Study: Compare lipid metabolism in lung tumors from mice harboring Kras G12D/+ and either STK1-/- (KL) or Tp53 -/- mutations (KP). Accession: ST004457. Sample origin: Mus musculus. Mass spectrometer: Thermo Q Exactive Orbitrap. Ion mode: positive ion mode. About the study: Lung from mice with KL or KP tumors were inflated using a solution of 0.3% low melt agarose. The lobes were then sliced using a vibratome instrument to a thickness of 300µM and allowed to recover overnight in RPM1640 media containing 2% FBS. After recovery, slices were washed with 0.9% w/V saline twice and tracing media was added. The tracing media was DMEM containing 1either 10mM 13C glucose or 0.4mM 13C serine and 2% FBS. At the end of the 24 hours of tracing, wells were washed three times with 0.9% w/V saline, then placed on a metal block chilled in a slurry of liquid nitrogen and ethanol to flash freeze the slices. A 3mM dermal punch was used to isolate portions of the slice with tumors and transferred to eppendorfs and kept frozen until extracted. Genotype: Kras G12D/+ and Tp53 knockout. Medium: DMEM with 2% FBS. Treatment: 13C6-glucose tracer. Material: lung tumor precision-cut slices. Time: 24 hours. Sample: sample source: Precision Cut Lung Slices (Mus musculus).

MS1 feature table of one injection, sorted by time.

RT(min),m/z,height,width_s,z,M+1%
14.06,799.669,6.8e5,9,1,46
14.07,839.783,1.7e6,12,-,-
14.07,895.699,1.2e6,13,1,52
14.07,847.805,8.8e5,6,-,-
14.08,854.657,1.4e6,5,1,39
14.09,833.759,7.4e6,9,-,-
14.09,843.791,1.5e6,7,-,-
14.10,1656.407,1.4e6,6,-,-
14.10,841.784,1.3e6,6,-,-
14.10,829.714,1.3e6,6,-,-
14.10,1658.414,1.2e6,3,1,55
14.11,853.655,1.9e6,9,-,-
14.11,838.631,6.7e5,7,-,-
14.12,880.677,7.0e5,8,-,-
14.13,636.628,8.4e5,5,-,-
14.14,938.853,1.6e6,31,-,-
14.14,1657.411,1.5e6,6,-,-
14.14,1004.789,6.9e5,6,-,-
14.15,608.616,3.4e6,5,1,42
14.15,863.697,3.3e6,8,-,-
14.15,586.592,1.2e6,5,1,37
14.15,523.472,1.0e6,18,-,-
14.15,634.653,9.8e5,5,1,57
14.15,618.649,8.2e5,6,-,-
14.15,614.636,7.7e5,5,1,48
14.16,626.626,3.9e6,5,1,37
14.16,644.595,3.1e6,6,1,40
14.16,721.590,1.1e6,17,1,72
14.16,620.656,8.7e5,6,1,49
14.16,801.695,6.8e5,8,-,-
14.16,617.646,6.7e5,3,-,-
14.16,970.785,3.3e6,30,-,-
14.16,640.673,9.1e5,5,-,-
14.16,719.644,7.6e5,17,-,-
14.18,864.701,1.9e6,8,1,25
14.19,836.760,1.3e6,7,-,-
14.19,891.727,1.3e6,8,-,-
14.19,876.683,9.5e5,9,1,38
14.19,1292.216,8.3e5,5,1,103
14.20,664.587,4.7e6,7,1,49
14.20,818.663,2.6e6,10,-,-
14.20,677.654,2.3e6,5,1,40
14.20,636.656,2.1e6,6,-,-
14.20,1270.235,1.3e6,5,1,95
14.20,799.748,1.2e6,19,-,-
14.20,1526.351,1.1e6,8,1,78
14.20,1503.365,1.1e6,7,1,95
14.20,699.607,7.2e5,10,-,-
14.20,558.545,7.2e5,5,-,-
14.21,556.538,3.2e6,5,-,-
14.21,654.666,3.0e6,8,-,-
14.21,906.260,1.9e6,5,1,83
14.21,647.561,1.2e6,5,-,-
14.21,1303.295,1.1e6,5,1,114
14.21,950.797,1.1e6,7,1,40
14.21,834.637,8.8e5,7,-,-
14.22,1554.384,1.4e6,8,-,-
14.22,828.683,1.2e6,20,-,-
14.22,659.665,6.8e5,6,-,-
14.23,553.519,3.3e6,6,1,53
14.23,819.668,1.3e6,9,1,42
14.23,658.662,8.5e5,7,-,-
14.23,640.651,6.9e5,12,-,-
14.23,570.545,5.7e6,6,1,40
14.23,622.578,2.5e6,7,1,53
14.23,707.677,2.4e6,8,1,52
14.23,1325.277,9.9e5,5,1,77
14.23,642.659,8.2e5,6,-,-
14.24,1296.251,7.3e6,4,1,104
14.24,1318.232,6.4e6,5,1,90
14.24,612.607,3.9e6,5,1,42
14.24,686.584,2.4e6,7,1,53
14.24,660.668,1.2e6,6,1,46
14.24,1525.348,1.2e6,12,-,-
14.24,1555.388,9.3e5,7,-,-
14.25,1576.366,1.5e6,13,1,74
14.25,1553.381,1.2e6,13,-,-
14.25,886.859,6.8e5,14,-,-
14.26,1322.246,6.8e5,7,-,-
14.26,884.826,6.7e5,16,-,-
14.27,802.632,3.8e6,11,1,52
14.27,1000.833,2.7e6,20,-,-
14.28,832.774,1.1e6,5,1,51
14.28,836.787,8.6e5,6,-,-
14.29,814.713,6.3e6,6,-,-
14.29,824.746,4.4e6,5,1,54
14.29,920.751,9.1e5,16,-,-
14.29,652.659,2.5e6,6,1,50
14.29,828.760,8.1e5,6,1,64
14.29,590.571,7.1e5,5,-,-
14.30,847.689,3.2e6,13,-,-
14.30,852.684,2.9e6,8,1,62
14.30,1001.836,2.0e6,18,1,42
14.30,768.698,1.7e6,19,-,-
14.30,804.638,9.4e5,12,-,-
14.30,592.578,9.3e5,6,1,48
14.30,834.779,8.5e5,6,-,-
14.30,596.591,7.6e5,5,-,-
14.30,629.622,6.9e5,4,-,-
14.31,908.806,3.5e6,18,1,61
14.31,944.718,2.4e6,19,-,-
14.31,622.537,2.3e6,6,1,34
14.31,619.527,2.1e6,5,-,-
14.31,951.741,2.1e6,19,1,83
14.31,926.798,1.7e6,9,-,-
14.31,600.555,1.2e6,7,1,43
14.31,836.695,1.1e6,6,-,-
14.31,847.735,9.6e5,19,1,68
14.31,597.545,8.9e5,6,-,-
14.31,594.584,8.4e5,5,-,-
14.32,964.807,1.4e6,15,-,-
14.32,858.738,8.7e5,6,-,-
14.32,830.654,7.7e5,7,-,-
14.33,845.682,4.8e6,16,1,40
14.33,940.738,1.2e6,19,1,81
14.34,943.714,3.7e6,18,-,-
14.34,620.530,9.3e5,5,-,-
14.35,952.796,1.4e6,17,1,58
14.35,965.811,7.8e5,13,-,-
14.35,646.672,7.6e5,6,-,-
14.36,654.649,4.8e6,7,1,36
14.36,753.428,4.1e6,6,1,49
14.36,828.647,3.4e6,7,1,58
14.36,636.639,3.3e6,6,1,38
14.36,919.849,2.1e6,19,-,-
14.36,868.732,1.9e6,14,1,30
14.36,540.534,1.7e6,6,1,41
14.36,1575.363,1.4e6,14,-,-
14.36,666.688,1.3e6,3,-,-
14.36,558.544,1.2e6,5,1,45
14.36,668.695,6.9e5,6,-,-
14.36,634.631,6.6e6,6,1,40
14.36,577.517,4.2e6,6,1,46
14.36,664.682,9.8e5,8,-,-
14.36,575.571,8.3e5,6,-,-
14.36,673.619,7.5e5,8,-,-
14.36,678.618,7.4e5,16,-,-
14.36,674.624,6.6e5,10,-,-
14.37,662.676,1.0e6,8,-,-
14.37,628.551,1.0e6,8,-,-
14.37,829.687,7.2e5,18,-,-
14.37,644.665,6.9e5,7,-,-
14.38,832.733,3.7e6,6,1,49
14.38,848.693,2.1e6,13,1,61
14.38,631.566,1.4e6,6,-,-
14.38,790.692,9.5e5,15,1,54
14.39,826.713,2.6e6,6,1,63
14.39,845.662,1.0e6,10,1,57
14.39,808.702,1.0e6,7,1,46
14.40,596.561,4.0e6,5,1,36
14.40,876.646,2.8e6,7,1,75
14.40,878.700,1.6e6,9,1,61
14.40,854.716,9.1e5,6,-,-
14.40,822.675,7.4e5,19,-,-
14.41,1315.203,1.9e6,11,1,106
14.41,889.726,7.3e5,20,-,-
14.42,814.723,1.0e6,3,-,-
14.42,687.548,8.1e5,14,1,61
14.43,672.577,3.9e6,16,1,29
14.43,968.754,1.5e6,15,1,66
14.43,653.550,1.2e6,7,-,-
14.43,985.895,1.1e6,21,-,-
14.43,920.851,9.9e5,18,-,-
14.43,768.554,8.2e5,16,1,66
14.44,885.773,7.4e6,20,-,-
14.44,902.759,2.3e6,15,1,60
14.44,646.611,1.4e6,6,1,52
14.44,1317.209,9.3e5,12,-,-
14.44,839.789,8.3e5,10,-,-
14.44,650.596,7.7e5,14,-,-
14.44,887.780,6.8e5,18,-,-
14.45,670.576,4.9e6,6,-,-
14.45,825.742,1.9e6,7,-,-
14.45,829.755,1.6e6,9,1,74
14.46,839.697,4.8e6,8,-,-
14.46,918.694,4.7e6,8,1,54
14.46,696.626,3.8e6,6,1,45
14.46,628.642,3.2e6,6,1,33
14.46,770.681,2.0e6,20,1,54
14.46,833.769,1.4e6,8,-,-
14.46,832.765,1.0e6,9,-,-
14.46,678.657,9.9e5,5,-,-
14.46,623.561,8.9e5,7,1,47
14.46,610.567,8.4e5,7,-,-
14.46,854.697,7.7e5,16,1,73
14.47,835.776,1.1e6,6,1,53
14.47,638.676,9.7e5,6,-,-
14.47,636.669,8.0e5,5,-,-
14.47,626.571,7.0e5,9,-,-
14.47,781.763,6.9e5,34,-,-
14.48,659.644,7.7e5,7,-,-
14.49,643.597,6.6e6,7,1,43
14.49,827.749,1.6e6,7,1,67
14.49,921.704,8.1e5,6,-,-
14.50,960.896,6.0e6,32,-,-
14.50,690.603,3.5e6,7,1,46
14.50,886.776,2.3e6,22,-,-
14.50,645.543,1.9e6,6,1,42
14.50,962.895,1.8e6,71,-,-
14.50,846.292,1.7e6,5,1,68
14.50,831.763,1.6e6,8,-,-
14.50,958.822,1.3e6,17,-,-
14.50,693.613,1.1e6,6,1,46
14.50,648.553,9.8e5,6,1,36
14.50,874.629,8.3e5,6,1,59
14.50,1014.925,6.7e5,32,-,-
14.50,608.560,5.9e6,6,1,37
14.50,958.786,3.5e6,14,1,61
14.50,690.636,6.7e5,5,-,-
14.50,956.807,6.6e5,17,-,-
14.51,632.634,3.2e6,8,-,-
14.51,870.737,1.1e6,11,-,-
14.51,600.583,8.4e5,6,1,54
14.52,563.540,6.4e6,7,1,41
14.52,844.734,4.7e6,9,1,36
14.52,961.898,3.9e6,37,-,-
14.52,780.759,8.5e5,39,-,-
14.52,634.641,7.3e5,8,-,-
14.52,902.805,6.9e5,7,-,-
14.53,581.550,6.4e6,7,1,43
14.53,977.756,1.9e6,17,-,-
14.53,945.718,1.0e6,25,-,-
14.54,603.533,1.8e6,8,1,45
14.54,852.701,9.3e5,9,1,39
14.55,599.580,3.4e6,7,-,-
14.55,1022.817,1.5e6,38,1,78
14.55,633.638,1.5e6,9,-,-
14.56,974.808,5.7e6,31,1,30
14.56,672.626,4.7e6,6,1,44
14.56,648.593,3.8e6,6,1,54
14.56,828.648,3.4e6,7,1,55
14.56,654.658,2.9e6,6,1,38
14.56,854.759,1.1e6,18,-,-
14.57,851.697,1.4e6,9,-,-
14.57,871.741,8.3e5,10,-,-
14.57,898.713,2.3e6,3,-,-
14.57,959.825,8.8e5,16,-,-
14.58,916.677,7.0e5,8,1,60
14.59,629.550,3.7e6,6,1,50
14.59,651.532,1.1e6,6,1,56
14.59,1013.922,9.2e5,50,-,-
14.59,878.664,8.2e5,10,1,67
14.60,897.705,3.7e6,9,-,-
14.60,631.566,2.4e6,19,1,49
14.60,694.670,2.2e6,6,1,64
14.60,640.642,1.4e6,5,-,-
14.60,900.716,1.2e6,5,-,-
14.60,978.760,1.2e6,23,-,-
14.61,658.610,2.1e6,6,1,54
14.61,855.730,1.4e6,12,1,57
14.61,622.631,9.8e5,6,-,-
14.62,996.801,6.8e6,17,1,68
14.62,672.592,6.7e6,6,1,49
14.62,655.566,1.4e6,14,1,58
14.63,990.754,2.3e6,10,-,-
14.63,923.721,1.7e6,12,1,68
14.63,918.743,9.7e5,27,-,-
14.63,855.762,7.0e5,19,-,-
14.63,883.764,7.0e5,13,-,-
14.65,874.708,2.5e6,12,-,-
14.65,991.758,1.7e6,12,1,40
14.65,907.794,1.6e6,21,-,-
14.65,978.839,9.3e5,16,-,-
14.66,1010.912,3.1e6,76,1,70
14.66,645.637,2.0e6,7,1,32
14.67,622.577,1.0e6,10,-,-
14.68,928.796,2.7e6,15,1,66
14.69,644.634,4.8e6,7,-,-
14.69,873.705,3.6e6,12,-,-
14.69,921.713,2.3e6,12,-,-
14.69,875.712,2.0e6,9,1,57
14.69,1414.975,1.8e6,8,-,-
14.69,666.603,1.5e6,10,1,43
14.69,669.613,1.0e6,12,-,-
14.69,931.773,9.7e5,18,1,65
14.70,662.644,6.2e6,7,1,48
14.70,920.753,1.5e6,12,1,63
14.70,925.727,1.2e6,9,1,48
14.70,881.757,2.9e6,18,-,-
14.70,1397.949,1.5e6,10,1,115
14.70,1009.890,9.4e5,27,-,-
14.70,1419.931,7.8e5,8,1,101
14.70,886.858,7.4e5,11,-,-
14.70,930.804,6.8e5,10,-,-
14.70,1034.911,6.6e5,26,-,-
14.71,977.836,2.3e6,23,-,-
14.71,922.720,1.2e6,12,-,-
14.72,919.715,5.3e6,15,1,82
14.72,916.738,3.3e6,31,1,73
14.72,940.807,2.6e6,14,1,57
14.72,1415.979,2.0e6,7,1,42
14.72,966.884,1.2e6,35,1,63
14.72,1012.919,1.1e6,47,-,-
14.72,1007.883,9.7e5,32,-,-
14.72,945.756,9.6e5,7,-,-
14.72,1779.537,8.4e5,10,-,-
14.72,816.648,8.0e5,8,1,60
14.72,1784.494,7.5e5,9,-,-
14.73,906.790,2.3e6,23,-,-
14.73,959.882,2.1e6,57,-,-
14.73,547.472,7.3e5,10,1,51
14.74,1500.410,2.3e6,15,1,80
14.74,953.758,1.5e6,14,-,-
14.75,1785.497,7.4e5,12,-,-
14.76,648.592,4.1e6,7,1,48
14.76,601.519,2.2e6,18,1,47
14.76,1498.410,1.4e6,14,-,-
14.76,861.731,7.2e5,22,-,-
14.77,882.761,1.9e6,19,-,-
14.77,865.726,1.1e6,13,-,-
14.78,625.596,9.7e5,10,-,-
14.78,837.773,6.9e5,18,-,-
14.79,1502.408,1.5e6,14,1,71
14.79,1708.459,1.2e6,16,1,104
14.80,862.711,3.8e6,7,1,51
14.80,607.566,1.0e6,20,-,-
14.81,940.738,5.6e6,11,1,69
14.81,1499.411,2.1e6,14,-,-
14.81,624.592,2.1e6,9,-,-
14.81,851.765,1.8e6,7,-,-
14.81,660.665,1.3e6,8,1,61
14.81,828.684,1.1e6,10,-,-
14.81,864.808,7.8e5,6,1,48
14.82,828.738,3.6e6,7,1,60
14.82,869.734,2.1e6,8,-,-
14.82,1703.503,1.4e6,17,-,-
14.82,1633.434,1.2e6,16,1,67
14.83,852.767,4.0e6,9,-,-
14.83,982.277,1.6e6,6,-,-
14.83,832.750,1.2e6,6,1,69
14.83,678.677,7.3e5,5,1,69
14.84,821.663,7.1e5,11,-,-
14.84,850.762,4.5e6,6,-,-
14.84,870.737,1.9e6,8,1,52
14.84,842.738,1.5e6,5,-,-
14.84,1704.510,1.2e6,9,1,90
14.85,868.730,5.0e6,10,-,-
14.85,980.278,2.1e6,6,1,85
14.85,928.774,2.1e6,14,-,-
14.85,983.276,8.5e5,6,1,75
14.85,866.780,7.6e5,15,-,-
14.86,1628.479,2.8e6,14,1,57
14.86,853.770,1.9e6,12,1,76
14.86,1006.879,1.1e6,38,-,-
14.86,865.779,8.5e5,7,-,-
14.86,994.771,7.4e5,11,-,-
14.87,890.725,1.2e6,12,1,73
14.87,801.683,9.2e5,5,1,69
14.87,524.475,7.4e5,17,-,-
14.88,852.744,2.5e6,16,1,61
14.88,804.684,1.2e6,9,1,41
14.88,930.780,7.2e5,12,-,-
14.89,549.488,5.2e6,16,1,41
14.89,951.821,4.5e6,30,-,-
14.89,935.789,2.8e6,19,-,-
14.89,577.519,2.4e6,18,1,42
14.89,864.776,1.1e6,17,-,-
14.89,912.794,1.1e6,14,-,-
14.89,858.693,8.3e5,7,-,-
14.90,1423.964,4.7e6,8,1,99
14.90,843.685,2.9e6,21,1,51
14.90,1075.914,7.0e5,20,-,-
14.91,1440.991,6.4e6,7,1,96
14.91,600.506,2.2e6,10,-,-
14.91,1632.431,1.1e6,9,-,-
14.91,1014.925,7.5e5,8,-,-
14.91,573.487,3.6e6,8,1,40
14.91,1445.946,2.4e6,7,1,87
14.91,936.792,1.1e6,20,-,-
14.91,836.769,8.3e5,16,-,-
14.92,1627.475,2.3e6,13,-,-
14.92,929.778,1.9e6,11,-,-
14.92,523.472,1.9e6,16,-,-
14.92,692.618,9.7e5,5,-,-
14.93,999.820,1.7e6,13,-,-
14.93,674.608,7.3e5,7,1,61
14.93,1777.518,6.8e5,9,-,-
14.94,1706.447,1.0e6,6,-,-
14.94,1036.927,6.9e5,12,-,-
14.96,640.651,1.4e6,6,1,34
14.97,831.731,2.9e6,7,1,52
14.97,878.761,1.3e6,15,1,51
14.97,1515.005,8.1e5,5,-,-
14.98,830.699,1.8e6,10,1,48
14.98,811.668,9.0e5,6,-,-
14.98,682.670,8.8e5,5,1,49
14.98,1706.522,6.6e5,16,-,-
14.98,917.699,6.6e6,20,1,74
14.98,849.751,2.6e6,9,-,-
14.98,1702.495,1.6e6,7,-,-
14.98,939.795,1.5e6,16,-,-
14.98,1707.450,1.2e6,11,-,-
14.98,943.714,9.6e5,12,-,-
14.98,1701.492,9.1e5,18,-,-
14.99,867.726,7.5e6,19,-,-
14.99,551.503,4.0e6,34,1,44
14.99,847.743,3.8e6,9,-,-
14.99,865.712,2.7e6,7,-,-
14.99,906.759,1.3e6,19,-,-
14.99,880.762,9.3e5,3,-,-
